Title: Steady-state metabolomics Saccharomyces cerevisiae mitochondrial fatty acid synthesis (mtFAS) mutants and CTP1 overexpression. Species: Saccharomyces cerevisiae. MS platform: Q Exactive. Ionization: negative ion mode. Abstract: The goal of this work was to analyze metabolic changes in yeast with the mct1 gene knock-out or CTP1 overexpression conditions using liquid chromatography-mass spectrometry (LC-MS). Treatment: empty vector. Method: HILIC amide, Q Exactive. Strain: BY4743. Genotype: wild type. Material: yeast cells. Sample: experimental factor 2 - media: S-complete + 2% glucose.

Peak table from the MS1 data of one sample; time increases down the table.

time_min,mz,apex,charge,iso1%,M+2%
12.54,130.051,4.2e6,-,-,-
12.54,678.020,3.4e6,-,-,-
12.54,362.107,3.3e6,-,-,-
12.54,190.072,3.0e6,-,-,-
12.54,681.258,2.9e6,1,39,-
12.54,304.104,2.4e6,-,-,-
12.54,154.051,2.4e6,-,-,-
12.54,262.093,2.1e6,-,-,-
12.54,542.087,1.8e6,-,-,-
12.54,172.062,1.8e6,-,-,-
12.54,403.121,1.7e6,-,-,-
12.54,420.092,1.4e6,-,-,-
12.55,322.114,9.9e6,1,16,-
12.55,520.105,8.2e6,1,15,-
12.55,280.104,7.3e6,1,14,-
12.55,318.060,6.7e6,1,10,-
12.55,376.102,6.6e6,1,15,36
12.55,574.035,6.5e6,1,16,-
12.55,422.128,5.4e6,-,-,-
12.55,106.041,5.3e6,-,-,-
12.55,482.149,4.8e6,1,17,-
12.55,119.035,3.2e6,-,-,-
12.55,536.079,3.0e6,-,-,-
12.55,801.216,2.9e6,1,28,-
12.55,468.134,2.7e6,-,-,-
12.55,370.052,2.2e6,-,-,-
12.55,693.994,2.1e6,-,-,-
12.55,184.062,1.9e6,-,-,-
12.55,596.017,1.9e6,-,-,-
12.55,482.066,1.6e6,-,-,-
12.55,703.240,1.6e6,1,39,-
12.55,75.009,1.5e6,-,-,-
12.55,498.123,1.4e6,-,-,-
12.55,110.025,1.4e6,-,-,-
12.55,71.014,4.3e6,-,-,-
12.55,131.035,3.7e6,-,-,-
12.55,94.030,2.2e6,-,-,-
12.56,85.030,4.3e6,-,-,-
12.57,378.981,9.9e6,-,-,-
12.57,260.026,7.2e6,1,30,-
12.57,101.025,4.9e6,-,-,-
12.57,168.991,3.4e6,-,-,-
12.57,508.108,2.2e6,-,-,-
12.57,427.005,2.2e6,-,-,-
12.57,250.072,1.8e6,-,-,-
12.57,138.980,1.5e6,-,-,-
12.58,113.025,6.1e6,-,-,-
12.58,125.025,2.4e6,-,-,-
12.58,232.062,1.8e6,1,15,-
12.58,143.035,2.0e6,-,-,-
12.58,498.941,1.7e6,-,-,-
12.59,161.046,5.4e6,1,11,-
12.59,519.052,4.1e6,1,20,-
12.59,106.041,4.7e6,-,-,-
12.59,159.030,1.6e6,-,-,-
12.60,337.089,1.9e6,-,-,-
12.61,322.045,9.6e6,-,-,-
12.61,275.125,3.3e6,1,21,-
12.62,232.902,2.4e6,-,-,-
12.62,257.114,1.5e6,-,-,-
12.63,445.016,1.6e6,-,-,-
12.64,78.961,3.9e6,-,-,-
12.65,289.033,7.3e6,1,9,3
12.65,401.016,2.8e6,1,13,-
12.65,111.009,2.1e6,-,-,-
12.65,284.911,1.6e6,1,13,-
12.65,113.025,3.9e6,-,-,-
12.66,106.041,4.1e6,1,5,-
12.68,96.965,1.5e6,-,-,-
12.69,111.009,3.3e6,-,-,-
12.75,173.009,3.8e6,1,7,-
12.75,87.009,2.9e6,-,-,-
12.75,129.020,2.8e6,-,-,-
12.76,78.961,2.0e6,-,-,-
12.78,124.041,2.5e6,-,-,-
12.78,357.000,3.9e6,1,10,4
12.78,199.002,7.2e6,1,5,-
12.78,239.017,4.2e6,-,-,-
12.78,358.948,2.5e6,1,18,-
12.78,541.035,2.3e6,1,21,-
12.78,394.956,2.1e6,-,-,-
12.79,168.991,3.5e6,-,-,-
12.79,138.981,2.5e6,-,-,-
12.80,106.041,4.9e6,-,-,-
12.80,83.025,1.5e6,-,-,-
12.80,356.990,9.9e6,1,8,2
12.80,535.085,1.7e6,-,-,-
12.82,120.013,1.8e6,-,-,-
12.86,204.991,1.5e6,-,-,-
12.86,368.059,2.9e6,-,-,-
12.87,96.973,5.6e6,-,-,-
12.87,275.017,3.9e6,1,8,4
12.87,551.193,3.5e6,2,46,-
12.87,503.162,3.9e6,1,18,6
12.87,601.140,3.7e6,1,23,5
12.87,587.134,3.4e6,-,-,-
12.87,643.117,1.9e6,1,25,15
12.87,439.096,1.7e6,1,17,-
12.88,742.069,2.6e6,1,30,-
12.88,554.123,6.7e6,1,22,8
